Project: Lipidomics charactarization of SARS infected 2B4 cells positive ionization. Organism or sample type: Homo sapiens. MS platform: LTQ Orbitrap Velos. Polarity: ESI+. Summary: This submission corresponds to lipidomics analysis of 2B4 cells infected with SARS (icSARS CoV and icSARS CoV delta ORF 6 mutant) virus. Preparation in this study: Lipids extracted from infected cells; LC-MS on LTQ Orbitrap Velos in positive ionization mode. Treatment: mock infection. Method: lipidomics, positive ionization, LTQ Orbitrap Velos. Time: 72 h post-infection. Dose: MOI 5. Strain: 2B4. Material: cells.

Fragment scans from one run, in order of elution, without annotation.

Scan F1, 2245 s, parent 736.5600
184.040:100 185.027:51 186.029:54 187.038:12 188.059:3 595.605:2 677.480:3

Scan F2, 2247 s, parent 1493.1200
732.573:36 733.576:75 734.584:69 735.592:28 747.617:11 748.697:9 758.588:29 759.593:76 760.600:100 761.617:45 773.628:11 774.704:16 973.714:10 1434.162:12

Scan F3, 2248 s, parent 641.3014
249.177:4 267.214:65 339.977:23 420.189:3 528.300:4 529.303:2 583.452:6 584.360:40 585.345:20 624.194:100

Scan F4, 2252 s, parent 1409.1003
678.544:29 703.597:55 704.618:51 705.587:4 706.562:67 707.573:74 718.590:6 720.756:7 721.560:9 732.625:23 746.525:3 889.634:78 890.653:100 1351.177:4

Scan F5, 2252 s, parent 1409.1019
703.602:68 705.581:3 706.567:74 717.593:4 720.650:8 809.696:3 889.605:100 890.236:2

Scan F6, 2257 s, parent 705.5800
183.153:2 184.073:100 185.077:28 186.078:10 413.099:2 489.863:2 555.467:2

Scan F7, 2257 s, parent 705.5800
184.026:100 185.027:34 186.010:13 687.599:17

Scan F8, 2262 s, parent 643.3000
267.223:36 268.223:16 269.256:18 340.067:5 341.025:6 341.992:13 625.058:6 626.240:100

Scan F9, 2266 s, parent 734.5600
184.053:100 185.038:29 186.038:12

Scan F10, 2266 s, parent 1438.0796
706.592:90 720.594:13 732.601:100 733.564:4 746.694:12 889.656:4 915.780:6 916.745:3 917.601:3 918.796:2 1379.066:5

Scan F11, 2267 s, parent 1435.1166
685.701:2 702.714:2 703.617:60 717.724:3 732.593:81 733.583:3 746.568:9 835.797:2 915.658:100

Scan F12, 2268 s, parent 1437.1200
678.597:11 703.679:43 704.643:65 705.651:35 732.631:43 733.636:90 734.687:52 746.652:9 747.698:11 748.683:7 759.720:9 915.664:37 916.683:100 917.666:75

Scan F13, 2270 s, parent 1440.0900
706.589:66 707.609:96 708.597:49 720.600:8 721.613:16 722.648:7 732.622:59 733.616:100 734.619:66 746.627:8 747.660:14 748.593:11 916.731:6 1381.187:11

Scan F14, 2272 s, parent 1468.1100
125.000:3 184.073:100 185.077:21 186.078:12

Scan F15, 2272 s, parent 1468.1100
707.577:6 708.642:5 732.594:30 733.594:75 734.587:100 735.576:79 736.582:30 747.653:11 748.610:14 749.638:13 760.649:7 917.746:6 918.726:6 1409.111:10

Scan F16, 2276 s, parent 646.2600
268.241:22 269.336:18 270.255:17 281.234:43 308.222:14 336.286:14 344.039:16 364.312:33 589.484:36 610.886:15 627.528:35 628.613:100 629.413:56 637.203:25

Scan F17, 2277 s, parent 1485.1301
685.605:2 702.611:2 703.624:52 717.609:2 732.676:2 733.624:3 752.611:3 753.606:4 782.615:93 783.623:4 796.699:9 885.740:3 965.671:100 966.672:2

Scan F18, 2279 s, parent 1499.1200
732.587:53 733.582:48 734.541:5 741.609:4 746.661:9 747.599:10 765.614:5 766.616:88 767.618:100 780.720:8 781.651:11 915.685:6 916.731:6 1440.065:8

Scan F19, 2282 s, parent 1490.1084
732.572:88 733.173:3 746.584:12 758.584:100 759.312:4 772.605:13 915.641:4 941.758:5 1431.150:6

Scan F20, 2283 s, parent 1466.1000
706.658:3 707.625:4 708.558:2 732.600:58 733.592:100 734.598:59 746.665:7 747.595:16 748.605:8 759.615:5 760.668:3 916.655:5 917.702:3 1407.202:8

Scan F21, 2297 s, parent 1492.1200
732.579:67 733.566:84 734.570:66 746.682:5 747.780:8 748.647:7 758.577:55 759.584:100 760.600:65 772.623:6 773.648:17 774.796:9 916.747:7 1433.194:10

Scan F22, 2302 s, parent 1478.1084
719.728:2 720.585:79 732.553:30 733.667:2 734.580:12 746.652:30 758.596:100 759.771:2 760.637:5 772.654:13 903.559:6 941.754:8 1419.112:8

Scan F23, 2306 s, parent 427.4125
97.072:53 111.063:60 125.068:61 139.076:41 153.092:37 167.096:32 181.126:30 209.138:32 223.156:29 335.290:100 337.352:40 353.346:64 391.426:26 409.350:66

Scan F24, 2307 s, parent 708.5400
184.073:100 185.077:26 186.078:12

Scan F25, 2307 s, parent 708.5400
183.999:100 184.996:34 186.002:14 652.379:3

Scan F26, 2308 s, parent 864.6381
94.899:5 168.833:7 184.073:48 185.078:6 256.264:9 284.295:19 341.253:6 509.989:7 513.766:7 517.623:8 522.524:100 664.572:7 673.350:6 809.563:6

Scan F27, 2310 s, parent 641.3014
249.249:2 267.229:71 339.987:22 624.249:100

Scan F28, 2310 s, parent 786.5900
125.000:2 184.073:100 185.077:21 186.078:11 645.485:4

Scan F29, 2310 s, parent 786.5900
184.034:100 185.027:25 186.015:11 645.533:16 727.586:2 743.522:16

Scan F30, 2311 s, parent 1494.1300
732.580:25 733.598:67 734.583:75 735.604:59 736.582:100 747.757:12 748.671:11 758.618:94 759.642:61 760.636:96 761.636:66 762.657:36 772.670:11 1435.201:19

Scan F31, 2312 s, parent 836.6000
184.019:100 185.009:20 185.984:4 651.583:24

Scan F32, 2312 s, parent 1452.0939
706.693:3 720.627:100 732.609:91 733.672:3 734.723:13 746.712:17 903.694:5 915.762:6 1393.120:6

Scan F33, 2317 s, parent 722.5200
125.000:2 184.073:100 185.077:26 186.078:11 266.284:3 359.258:3 364.260:3

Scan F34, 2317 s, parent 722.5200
184.025:30 185.018:10 186.038:4 359.248:32 361.277:6 362.242:19 364.253:100 598.546:6 704.554:19

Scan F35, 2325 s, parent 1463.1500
704.583:6 705.607:65 719.682:4 758.590:100 759.644:6 772.596:10 941.665:97 942.698:3 1404.243:2

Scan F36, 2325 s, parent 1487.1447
703.583:8 704.619:5 705.616:54 719.724:4 728.664:4 754.580:5 767.596:4 782.595:100 783.707:5 784.687:14 796.588:10 965.642:87 966.592:5 967.727:19

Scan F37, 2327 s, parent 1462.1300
703.632:30 704.620:93 718.622:12 730.688:7 732.643:5 756.657:4 758.660:100 759.666:57 772.644:12 773.653:7 941.682:51 942.697:71 943.590:4 1403.227:4

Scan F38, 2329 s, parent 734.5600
184.039:100 185.014:29 186.009:13 350.242:6 385.282:3

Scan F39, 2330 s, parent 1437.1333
705.629:65 719.632:4 732.574:100 733.466:3 746.632:10 835.718:3 915.650:95 916.758:4 1378.249:3

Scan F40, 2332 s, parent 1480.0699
720.605:55 721.581:74 722.628:45 733.617:18 734.637:16 736.573:11 747.620:23 748.644:13 758.649:56 759.592:100 760.610:96 772.722:16 774.621:10 1421.259:12

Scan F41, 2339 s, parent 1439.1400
705.651:42 706.608:86 707.691:48 720.647:7 732.589:60 733.572:100 734.576:50 746.554:6 747.700:9 748.629:7 915.647:29 916.678:84 917.655:66 1379.963:8

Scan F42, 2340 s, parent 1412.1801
705.611:51 706.621:100 707.607:49 720.622:4 721.575:2 888.698:14 889.688:52 890.685:41

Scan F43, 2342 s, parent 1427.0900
705.654:42 706.709:99 707.751:66 719.999:11 720.695:60 721.615:100 722.727:68 734.686:9 735.713:8 903.811:44 904.806:84 905.707:58 1367.322:6 1368.294:10

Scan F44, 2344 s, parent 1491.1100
705.828:13 706.697:28 732.590:78 733.590:90 746.707:13 758.607:90 759.679:100 772.595:13 784.639:27 785.639:45 786.719:27 967.785:14 968.690:41 969.763:26

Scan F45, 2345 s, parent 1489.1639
705.685:27 706.630:28 732.594:86 746.705:10 758.612:100 772.643:13 784.630:55 785.631:49 798.683:5 799.663:6 941.736:6 967.674:42 968.694:48 1431.148:7

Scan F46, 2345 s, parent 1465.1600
705.671:28 706.643:67 707.639:43 732.672:24 733.611:27 758.624:67 759.624:100 760.635:58 773.653:10 774.633:7 941.679:32 942.709:77 943.691:64 1406.174:5

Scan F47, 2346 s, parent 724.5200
267.253:3 359.265:20 360.271:34 361.266:24 364.278:72 365.272:100 366.280:56 583.539:6 668.385:5 706.550:36

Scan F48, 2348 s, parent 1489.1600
705.051:3 705.670:54 706.674:2 719.794:4 782.704:2 783.631:7 784.625:100 785.750:4 798.704:7 887.813:2 888.766:3 965.744:3 966.669:6 967.694:95

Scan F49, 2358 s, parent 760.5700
184.045:100 185.016:29 186.015:10 376.286:2

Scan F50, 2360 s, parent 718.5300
184.015:17 185.004:2 556.545:6 575.564:9 576.561:14 577.525:100 578.178:5

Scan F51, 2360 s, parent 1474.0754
690.579:54 704.716:12 706.686:12 715.598:12 716.605:100 732.637:18 742.661:23 758.631:73 759.661:15 767.678:14 768.620:25 769.725:21 784.632:71 951.710:14

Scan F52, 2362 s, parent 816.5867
184.031:100 184.961:3 506.412:4 550.358:18 631.603:15 675.563:8 756.579:2

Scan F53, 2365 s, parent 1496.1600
705.634:48 706.616:60 707.320:3 719.697:4 720.643:3 790.624:100 791.635:93 792.781:3 804.691:7 805.725:8 889.736:4 973.724:54 974.715:72 1437.162:3

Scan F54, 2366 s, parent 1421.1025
691.738:6 705.707:38 706.742:10 715.725:13 716.571:100 717.512:4 729.783:6 730.590:23 822.047:4 840.763:6 888.080:10 898.714:6 899.699:35 1362.143:3

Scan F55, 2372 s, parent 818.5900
184.011:100 184.992:16 186.013:3 550.362:5 551.352:10 552.337:4 633.620:12 759.533:2

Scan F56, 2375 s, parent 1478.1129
720.613:83 732.600:25 734.733:13 746.642:38 758.655:100 760.732:6 772.656:13 903.715:4 941.724:5 1419.212:7

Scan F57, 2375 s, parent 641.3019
249.268:4 267.199:78 339.969:22 584.451:7 585.402:21 623.504:16 624.265:100

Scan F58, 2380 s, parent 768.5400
184.016:11 625.596:9 626.623:17 627.538:100 628.236:5 709.495:6

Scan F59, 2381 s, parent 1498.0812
690.644:72 706.654:38 707.657:34 732.584:42 740.546:38 758.592:28 766.565:93 782.662:38 790.709:26 791.620:68 792.660:67 808.564:100 822.705:19 975.761:21

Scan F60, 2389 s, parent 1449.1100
690.565:71 691.576:68 704.639:12 705.612:9 716.631:7 717.598:10 732.578:10 758.593:89 759.590:100 772.592:13 773.598:16 941.684:7 942.726:8 1390.076:10

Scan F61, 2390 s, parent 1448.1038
690.577:82 691.340:2 704.593:10 716.573:8 732.676:6 758.625:100 772.626:14 873.648:4 941.680:7 1389.174:5

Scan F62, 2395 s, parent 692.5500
183.977:100 184.967:26 185.985:11 451.269:4 452.284:3 551.493:4 636.431:2

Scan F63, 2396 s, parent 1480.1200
690.577:69 720.580:28 721.574:44 722.578:22 732.584:20 733.681:38 734.590:30 746.616:36 747.646:51 748.628:27 758.758:37 759.642:55 760.630:41 790.621:100

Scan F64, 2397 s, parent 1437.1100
690.566:81 691.578:82 704.601:10 705.620:18 717.594:9 720.498:9 732.593:11 746.620:94 747.608:100 760.651:10 761.625:12 915.655:9 930.745:9 1378.079:13

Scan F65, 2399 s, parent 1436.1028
690.590:82 704.600:12 716.626:8 720.713:6 746.616:100 760.657:14 873.670:5 929.756:8 1377.099:4

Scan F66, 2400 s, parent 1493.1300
720.597:3 721.622:3 733.671:4 734.624:3 746.617:100 747.621:97 759.660:3 760.617:15 761.651:15 772.628:4 773.609:4 929.711:5 930.685:7 1434.176:6

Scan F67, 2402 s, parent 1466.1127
720.599:92 721.628:89 733.674:2 734.674:17 735.626:11 746.621:86 747.632:100 760.717:13 761.739:14 903.840:7 904.781:4 929.852:3 930.797:6 1408.118:8

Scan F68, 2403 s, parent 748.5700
184.031:100 185.032:29 186.046:11 359.245:6 364.254:3 388.277:3 390.264:20 730.575:5

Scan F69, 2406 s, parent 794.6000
184.020:100 185.004:21 186.028:6 611.583:3 651.593:3 652.587:6 653.603:54 735.535:12

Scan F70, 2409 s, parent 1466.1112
719.908:3 720.600:96 732.620:3 733.578:5 734.571:15 746.602:100 747.634:3 748.635:3 760.682:17 903.743:4 929.738:7 1407.148:6

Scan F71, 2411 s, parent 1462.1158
690.593:38 704.651:7 716.589:100 730.634:15 746.614:100 758.643:4 760.678:13 772.618:47 786.625:9 873.671:3 899.689:4 929.731:8 955.747:4 1403.144:6

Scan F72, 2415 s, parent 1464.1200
692.571:30 706.619:38 716.608:36 717.614:63 718.598:100 732.605:80 746.616:96 747.629:63 748.614:34 758.602:43 772.614:31 773.628:27 774.699:21 1405.114:22

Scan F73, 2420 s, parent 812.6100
184.036:100 185.016:21 186.019:5 627.555:18 671.576:5 753.547:12 769.527:3 794.636:3

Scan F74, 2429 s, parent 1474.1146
690.548:71 692.569:10 704.562:9 716.564:51 732.547:6 742.570:7 758.559:56 772.667:9 782.577:8 784.615:100 798.703:15 941.674:5 967.663:8 1415.127:11

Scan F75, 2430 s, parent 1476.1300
691.604:15 692.632:100 706.613:12 717.631:11 718.653:32 758.614:27 759.643:13 760.667:11 784.669:87 785.652:19 786.664:15 798.685:16 967.683:11 1417.131:11

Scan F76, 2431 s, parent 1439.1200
691.596:6 692.585:100 693.602:97 706.615:13 707.592:13 718.603:7 746.609:71 747.596:72 748.591:8 760.632:13 761.620:16 929.680:7 930.748:10 1380.071:13

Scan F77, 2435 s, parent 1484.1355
691.633:4 692.599:64 706.603:11 717.630:5 718.630:13 766.619:9 767.683:4 792.643:100 793.650:14 794.638:9 806.640:15 875.791:4 975.772:7 1425.258:6

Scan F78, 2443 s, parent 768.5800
184.031:100 185.029:19 186.023:5 526.353:3 527.344:6 528.356:4 585.534:7 625.552:4 626.615:7 627.557:55 628.160:3 709.517:32

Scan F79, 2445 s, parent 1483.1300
690.602:37 691.611:30 692.586:14 693.598:15 716.614:88 717.601:85 730.672:11 766.618:84 767.623:100 781.696:15 791.705:13 792.645:69 793.625:85 1424.166:20

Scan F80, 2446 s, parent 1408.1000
690.579:9 691.709:3 692.610:100 706.619:11 716.617:62 717.661:4 718.692:15 730.637:11 875.773:5 899.746:9 1349.130:5

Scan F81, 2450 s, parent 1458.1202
691.630:3 692.614:100 706.633:9 716.577:3 742.655:4 766.637:69 767.606:3 768.638:2 780.635:13 875.652:3 949.712:7 1399.149:6

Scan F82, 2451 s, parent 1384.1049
691.841:4 692.598:100 693.616:4 694.628:2 706.609:15 875.764:10 1325.072:4

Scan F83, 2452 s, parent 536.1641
149.045:41 167.055:14 221.084:9 223.063:8 225.043:2 239.095:6 264.268:4 281.051:57 299.061:100 326.965:3 341.018:7 344.976:24 359.028:16 415.036:34

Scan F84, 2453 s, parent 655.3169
263.258:6 281.246:79 339.986:23 509.509:22 531.617:10 598.447:3 599.413:8 636.584:3 638.232:100

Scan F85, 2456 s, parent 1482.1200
690.643:12 692.592:8 704.692:2 716.598:78 730.698:10 766.623:100 780.634:12 790.609:6 792.657:22 806.827:3 899.758:5 949.691:6 1423.192:6

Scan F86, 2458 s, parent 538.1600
149.045:92 151.041:25 167.055:27 221.084:13 281.051:54 282.051:26 283.048:58 299.061:93 300.062:50 301.058:100 344.975:21 345.976:17 346.974:46 417.034:19

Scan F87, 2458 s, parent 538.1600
281.014:10 282.019:6 283.007:12 504.115:6 505.112:38 520.058:20 521.110:100 521.719:3

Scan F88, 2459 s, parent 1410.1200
692.595:93 693.579:21 694.601:12 706.610:13 716.706:7 717.632:12 718.620:100 719.555:3 720.585:3 731.640:3 732.618:14 875.695:5 901.694:7 1351.150:6

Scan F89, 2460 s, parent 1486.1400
692.611:65 693.672:96 694.594:46 718.690:48 719.638:86 720.633:77 766.615:63 767.649:65 768.646:43 792.654:43 793.659:97 794.645:100 807.704:18 1427.207:19

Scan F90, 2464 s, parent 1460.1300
692.607:65 693.604:100 694.599:51 706.585:9 716.595:15 718.624:21 742.656:16 744.710:27 766.643:36 767.636:73 768.609:55 781.654:15 782.732:9 1401.095:11

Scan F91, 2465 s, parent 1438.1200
692.564:100 693.596:7 706.666:14 718.579:15 719.660:16 720.626:15 732.608:5 745.684:4 746.606:69 747.631:3 760.658:15 875.735:4 929.661:9 1379.172:8
